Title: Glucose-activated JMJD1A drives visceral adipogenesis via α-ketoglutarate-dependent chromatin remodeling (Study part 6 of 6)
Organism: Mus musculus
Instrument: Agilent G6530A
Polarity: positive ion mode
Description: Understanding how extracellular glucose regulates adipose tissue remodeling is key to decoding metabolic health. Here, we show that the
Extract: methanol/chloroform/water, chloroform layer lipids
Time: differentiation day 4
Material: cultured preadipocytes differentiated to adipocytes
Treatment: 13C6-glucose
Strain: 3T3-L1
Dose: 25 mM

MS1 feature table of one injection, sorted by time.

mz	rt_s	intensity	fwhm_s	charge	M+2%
841.648	750	4.9e2	24	-	-
316.284	750	4.1e2	7	-	-
142.121	750	4.0e2	7	-	-
804.599	750	4.6e2	9	-	-
393.289	750	3.7e2	11	-	-
102.130	750	2.8e2	9	-	-
225.133	751	6.2e2	16	-	-
101.070	751	4.0e2	16	-	-
864.649	751	3.6e2	9	-	-
396.352	752	4.1e2	27	-	-
365.357	752	5.3e2	11	-	-
281.207	752	3.8e2	11	-	-
400.287	753	9.9e2	75	-	-
329.159	753	4.8e2	48	-	-
796.604	753	4.6e2	3	1	-
269.212	754	4.7e2	5	-	-
426.371	754	4.1e2	7	-	-
567.492	754	4.0e2	8	-	-
102.127	754	4.6e2	21	-	-
808.665	755	2.9e2	13	-	-
222.111	755	2.9e2	6	-	-
824.647	756	5.6e2	17	-	-
796.614	756	4.2e2	6	-	-
183.090	756	4.2e2	5	-	-
111.116	756	2.8e2	9	-	-
133.085	756	2.8e2	4	-	-
237.183	756	3.9e2	11	-	-
628.534	757	7.4e2	14	-	-
598.525	757	6.1e2	11	-	-
466.496	757	5.4e2	5	-	-
592.562	757	5.2e2	13	-	-
652.545	757	4.0e2	11	-	-
168.036	757	3.5e2	22	-	-
365.361	758	4.0e2	17	-	-
404.234	758	3.3e2	37	-	-
874.652	758	3.0e2	17	-	-
800.667	758	6.7e2	13	-	-
589.481	758	5.3e2	11	-	-
631.543	758	4.8e2	9	1	-
854.051	758	3.3e2	8	-	-
